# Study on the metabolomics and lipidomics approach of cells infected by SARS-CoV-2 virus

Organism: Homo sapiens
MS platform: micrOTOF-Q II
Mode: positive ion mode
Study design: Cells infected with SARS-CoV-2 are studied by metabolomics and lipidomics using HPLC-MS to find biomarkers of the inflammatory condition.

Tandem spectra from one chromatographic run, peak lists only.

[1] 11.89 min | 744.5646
184.094 = 36, 308.289 = 57, 357.344 = 48, 462.301 = 32, 563.362 = 40, 592.447 = 39, 601.686 = 32, 603.529 = 493
604.538 = 224, 605.546 = 173, 606.573 = 60, 658.430 = 34, 727.539 = 92, 728.527 = 64, 729.522 = 51, 741.461 = 42
742.498 = 396, 744.571 = 999

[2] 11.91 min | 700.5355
276.201 = 61, 343.245 = 57, 371.096 = 104, 435.303 = 63, 503.311 = 219, 528.367 = 189, 586.400 = 66, 608.401 = 62
618.421 = 94, 636.426 = 62, 639.493 = 61, 644.444 = 58, 649.425 = 65, 683.525 = 469, 684.525 = 126, 687.442 = 64
698.458 = 85, 700.537 = 999

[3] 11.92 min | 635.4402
86.090 = 497, 99.085 = 330, 184.083 = 238, 299.134 = 533, 299.269 = 487, 300.275 = 244, 303.123 = 487, 314.214 = 289
377.254 = 244, 395.257 = 284, 453.289 = 279, 470.305 = 350, 491.344 = 254, 493.361 = 233, 541.398 = 249, 619.396 = 999
632.608 = 365, 633.453 = 385

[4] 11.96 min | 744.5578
107.079 = 84, 115.079 = 95, 121.102 = 77, 124.997 = 335, 184.083 = 204, 353.213 = 144, 369.349 = 92, 397.278 = 82
547.319 = 157, 603.535 = 999, 604.544 = 557, 605.557 = 186, 606.556 = 146, 639.488 = 105, 727.538 = 303, 729.610 = 107
741.511 = 77, 742.501 = 792

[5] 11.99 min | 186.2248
107.087 = 38, 114.090 = 186, 129.963 = 152, 130.155 = 999, 131.160 = 48, 186.227 = 265

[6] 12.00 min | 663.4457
117.085 = 116, 278.287 = 175, 301.114 = 319, 319.192 = 97, 327.077 = 210, 383.156 = 243, 384.178 = 89, 439.189 = 112
470.336 = 134, 493.344 = 103, 495.245 = 201, 551.339 = 158, 598.225 = 97, 607.395 = 359, 608.375 = 146, 645.454 = 131
649.421 = 94, 663.441 = 999

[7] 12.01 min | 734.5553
104.101 = 22, 124.995 = 87, 184.080 = 68, 485.578 = 28, 547.322 = 33, 663.435 = 36, 684.195 = 20, 717.498 = 29
718.490 = 21, 731.611 = 117, 731.787 = 21, 732.561 = 668, 734.563 = 999

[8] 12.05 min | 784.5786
125.868 = 27, 181.140 = 36, 440.465 = 24, 447.277 = 93, 746.597 = 72, 780.574 = 51, 782.274 = 60, 782.564 = 63
784.588 = 999

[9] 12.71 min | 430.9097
132.867 = 53, 158.964 = 999, 294.939 = 220, 374.420 = 212, 397.178 = 83

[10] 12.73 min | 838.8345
294.929 = 272, 362.911 = 33, 428.453 = 47, 430.462 = 31, 430.702 = 74, 430.915 = 999, 431.083 = 67, 431.428 = 40
431.910 = 542, 432.326 = 56, 432.488 = 38, 432.761 = 33, 432.928 = 120, 436.498 = 45, 566.868 = 145, 568.875 = 56
702.810 = 45, 718.793 = 82

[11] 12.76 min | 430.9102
158.960 = 999, 293.134 = 115, 294.970 = 123, 295.941 = 207

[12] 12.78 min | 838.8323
158.967 = 51, 294.937 = 100, 362.925 = 61, 430.911 = 999, 431.918 = 224, 432.926 = 53

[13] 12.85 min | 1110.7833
158.965 = 114, 430.912 = 999, 431.919 = 73, 566.884 = 366, 702.864 = 306, 838.841 = 473, 839.828 = 120, 974.828 = 50

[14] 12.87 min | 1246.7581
158.963 = 57, 294.931 = 50, 430.914 = 999, 431.931 = 60, 566.873 = 62, 702.869 = 354, 838.827 = 317, 839.853 = 33
974.816 = 490, 975.817 = 99, 1110.783 = 82

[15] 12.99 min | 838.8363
430.914 = 999, 431.918 = 273, 432.917 = 103, 566.872 = 55

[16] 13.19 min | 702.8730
158.963 = 112, 294.938 = 80, 430.914 = 999, 431.918 = 122

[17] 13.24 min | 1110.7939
158.965 = 123, 294.943 = 40, 430.912 = 999, 431.918 = 42, 566.884 = 269, 702.865 = 248, 838.837 = 438, 839.846 = 70
974.796 = 70

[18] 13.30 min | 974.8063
158.962 = 66, 294.934 = 49, 430.914 = 999, 431.921 = 269, 432.911 = 129, 566.881 = 60, 702.858 = 81

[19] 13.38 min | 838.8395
158.964 = 55, 294.935 = 53, 430.915 = 999, 431.917 = 352, 432.913 = 100, 566.900 = 79, 567.895 = 32

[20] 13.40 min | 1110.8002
158.963 = 82, 294.933 = 35, 430.914 = 999, 431.919 = 80, 566.884 = 286, 702.864 = 267, 838.839 = 491, 839.831 = 46
974.808 = 69

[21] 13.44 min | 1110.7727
158.964 = 121, 294.931 = 51, 430.913 = 999, 431.908 = 64, 566.886 = 357, 567.896 = 33, 702.858 = 260, 703.858 = 39
838.844 = 531, 839.109 = 43, 839.845 = 75, 974.812 = 58

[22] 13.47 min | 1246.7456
158.963 = 115, 294.937 = 50, 430.912 = 999, 431.909 = 88, 566.898 = 61, 702.861 = 383, 703.868 = 54, 838.840 = 263
974.814 = 540, 975.810 = 87, 1110.793 = 89, 1246.760 = 53

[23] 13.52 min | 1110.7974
158.964 = 120, 294.938 = 42, 430.912 = 999, 431.923 = 55, 566.890 = 340, 702.862 = 239, 703.876 = 35, 838.839 = 442
839.836 = 71, 974.823 = 57

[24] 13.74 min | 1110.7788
158.966 = 65, 294.939 = 48, 430.914 = 999, 431.913 = 70, 566.889 = 304, 567.893 = 38, 702.861 = 235, 703.861 = 35
838.837 = 491, 839.842 = 82, 974.801 = 42

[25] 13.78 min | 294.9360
158.826 = 79, 158.970 = 999, 159.962 = 292, 160.966 = 89

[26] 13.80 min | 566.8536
158.964 = 625, 159.962 = 38, 294.937 = 442, 430.914 = 999, 431.920 = 48

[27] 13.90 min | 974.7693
294.932 = 35, 430.911 = 999, 431.915 = 222, 432.920 = 109, 566.897 = 66, 702.859 = 72, 838.826 = 37

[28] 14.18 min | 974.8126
158.966 = 43, 430.911 = 999, 431.912 = 290, 432.910 = 71, 566.885 = 87, 702.861 = 106, 703.861 = 46

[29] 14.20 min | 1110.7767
158.964 = 99, 294.940 = 40, 430.912 = 999, 431.916 = 50, 432.921 = 33, 566.886 = 298, 702.861 = 299, 703.868 = 33
838.836 = 492, 839.848 = 68, 974.808 = 53

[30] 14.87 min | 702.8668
158.964 = 125, 294.939 = 91, 430.913 = 999, 431.922 = 102

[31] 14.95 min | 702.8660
158.966 = 105, 294.939 = 105, 430.914 = 999, 431.913 = 90

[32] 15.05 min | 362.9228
90.971 = 340, 94.060 = 248, 105.029 = 172, 115.064 = 84, 158.966 = 999, 159.159 = 35, 171.843 = 137, 294.736 = 49
300.853 = 102, 302.050 = 110, 320.001 = 168, 321.162 = 155, 342.830 = 40, 360.210 = 146, 361.212 = 164, 361.307 = 221

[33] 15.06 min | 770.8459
124.996 = 64, 158.965 = 57, 294.938 = 302, 362.925 = 999, 363.919 = 86, 430.920 = 195, 431.924 = 46, 498.889 = 71
627.518 = 340, 628.534 = 274, 629.553 = 44, 754.517 = 45, 757.539 = 39, 758.555 = 228, 759.561 = 93, 760.583 = 144
761.620 = 42, 768.577 = 216

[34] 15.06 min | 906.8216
125.142 = 999, 254.105 = 565, 346.003 = 890, 359.086 = 630, 437.188 = 608, 499.888 = 890, 500.221 = 565, 502.330 = 782
518.305 = 695, 536.279 = 608, 575.507 = 760, 576.484 = 695, 598.509 = 934, 649.506 = 956, 655.234 = 695, 662.747 = 912
758.460 = 673, 832.406 = 782

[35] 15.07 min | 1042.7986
286.989 = 381, 294.940 = 627, 362.933 = 999, 421.800 = 390, 471.059 = 372, 475.941 = 454, 478.325 = 554, 488.216 = 400
502.364 = 463, 566.870 = 509, 597.473 = 681, 613.310 = 481, 628.876 = 381, 634.868 = 844, 654.272 = 463, 770.855 = 563
783.557 = 781, 816.493 = 518

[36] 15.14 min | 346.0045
97.071 = 228, 98.078 = 40, 99.087 = 40, 111.090 = 39, 112.097 = 999, 113.111 = 52, 114.987 = 46, 118.970 = 60
125.105 = 46, 127.974 = 81, 132.949 = 39, 168.040 = 44, 199.021 = 39, 241.998 = 54, 258.035 = 267, 302.024 = 778
303.019 = 307, 304.012 = 84

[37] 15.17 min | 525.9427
124.995 = 44, 132.004 = 66, 279.008 = 94, 290.055 = 34, 345.985 = 460, 387.975 = 35, 389.976 = 999, 390.978 = 69
391.991 = 42, 407.967 = 40, 481.945 = 31, 524.369 = 171

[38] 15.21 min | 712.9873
111.081 = 78, 265.991 = 99, 273.962 = 155, 278.985 = 91, 325.985 = 82, 354.929 = 168, 367.991 = 92, 389.979 = 142
607.003 = 203, 625.010 = 505, 627.884 = 168, 629.878 = 137, 666.999 = 94, 668.999 = 999, 669.995 = 337, 670.977 = 88
671.879 = 151, 695.003 = 88

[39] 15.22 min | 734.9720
125.000 = 202, 184.074 = 145, 273.966 = 131, 345.983 = 176, 347.000 = 226, 390.978 = 224, 446.910 = 94, 530.977 = 144
644.983 = 189, 647.001 = 407, 648.021 = 142, 688.975 = 98, 690.984 = 999, 691.984 = 173, 731.609 = 125, 732.565 = 857
732.953 = 89, 734.973 = 761

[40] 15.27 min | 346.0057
97.072 = 250, 98.080 = 69, 99.087 = 121, 100.083 = 61, 111.097 = 108, 112.101 = 622, 113.108 = 53, 115.971 = 56
131.969 = 53, 132.952 = 58, 174.005 = 51, 258.028 = 312, 259.028 = 41, 261.013 = 62, 300.020 = 70, 302.020 = 999
303.013 = 161, 346.005 = 287

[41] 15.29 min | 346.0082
97.071 = 136, 99.089 = 85, 99.941 = 35, 101.958 = 39, 111.090 = 246, 112.096 = 545, 114.967 = 46, 115.983 = 72
128.950 = 34, 130.964 = 41, 258.031 = 161, 284.029 = 30, 300.035 = 31, 302.019 = 999, 303.022 = 131

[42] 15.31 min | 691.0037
96.063 = 133, 112.090 = 224, 113.112 = 153, 114.098 = 147, 132.057 = 156, 289.960 = 150, 291.945 = 153, 346.003 = 410
555.008 = 141, 557.800 = 141, 557.919 = 136, 585.039 = 171, 599.254 = 174, 601.893 = 150, 603.032 = 589, 627.879 = 144
647.020 = 999, 648.014 = 477

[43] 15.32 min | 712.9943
322.985 = 91, 324.014 = 157, 345.989 = 168, 354.930 = 178, 389.974 = 293, 390.975 = 89, 396.931 = 123, 422.888 = 126
603.958 = 100, 607.815 = 79, 625.002 = 360, 627.872 = 263, 667.027 = 145, 669.001 = 999, 670.020 = 176, 671.870 = 154
672.888 = 102, 712.994 = 267

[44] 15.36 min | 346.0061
95.059 = 44, 97.071 = 160, 97.963 = 45, 98.071 = 46, 99.086 = 37, 99.950 = 44, 101.964 = 54, 111.092 = 140
112.099 = 578, 113.108 = 62, 113.972 = 55, 115.972 = 40, 116.971 = 57, 256.994 = 33, 258.029 = 146, 259.023 = 39
302.017 = 999, 303.019 = 205

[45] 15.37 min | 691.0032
112.095 = 152, 160.054 = 88, 319.017 = 94, 346.007 = 210, 385.965 = 107, 443.002 = 97, 507.893 = 92, 573.004 = 103
577.977 = 114, 603.039 = 311, 604.034 = 129, 605.022 = 111, 609.801 = 148, 647.020 = 999, 647.258 = 101, 648.033 = 135
649.258 = 127, 665.891 = 97

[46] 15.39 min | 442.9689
106.976 = 330, 155.024 = 314, 251.944 = 446, 287.951 = 339, 302.016 = 413, 309.016 = 446, 312.085 = 363, 318.965 = 239
328.994 = 239, 332.902 = 272, 333.982 = 239, 345.933 = 239, 346.007 = 347, 375.974 = 248, 376.977 = 256, 382.940 = 999
399.008 = 305, 420.943 = 256

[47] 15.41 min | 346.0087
95.058 = 47, 96.965 = 39, 97.075 = 293, 99.086 = 116, 111.095 = 265, 112.097 = 817, 112.983 = 37, 113.102 = 100
113.976 = 34, 114.975 = 34, 116.985 = 105, 123.115 = 32, 127.969 = 33, 131.000 = 58, 258.028 = 261, 302.018 = 999
303.030 = 180, 346.011 = 161

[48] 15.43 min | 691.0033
98.060 = 135, 111.099 = 99, 112.098 = 163, 141.106 = 104, 172.035 = 118, 276.977 = 125, 280.001 = 99, 302.013 = 130
345.997 = 161, 349.009 = 201, 567.403 = 107, 601.043 = 121, 603.027 = 457, 629.733 = 163, 645.040 = 130, 647.022 = 999
648.012 = 393, 671.847 = 114

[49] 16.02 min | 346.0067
84.959 = 38, 95.055 = 106, 97.073 = 147, 99.088 = 83, 101.968 = 42, 102.060 = 61, 111.090 = 125, 112.098 = 487
114.966 = 75, 116.985 = 38, 136.953 = 36, 156.091 = 43, 247.024 = 43, 258.025 = 113, 299.038 = 50, 302.018 = 999
303.023 = 113, 344.001 = 98

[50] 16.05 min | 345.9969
89.930 = 52, 95.058 = 52, 97.074 = 268, 98.076 = 88, 99.090 = 226, 100.936 = 60, 111.083 = 210, 112.095 = 970
113.100 = 114, 115.972 = 93, 117.950 = 52, 156.117 = 67, 258.027 = 443, 295.927 = 55, 300.039 = 76, 302.017 = 999
303.020 = 205, 339.797 = 50
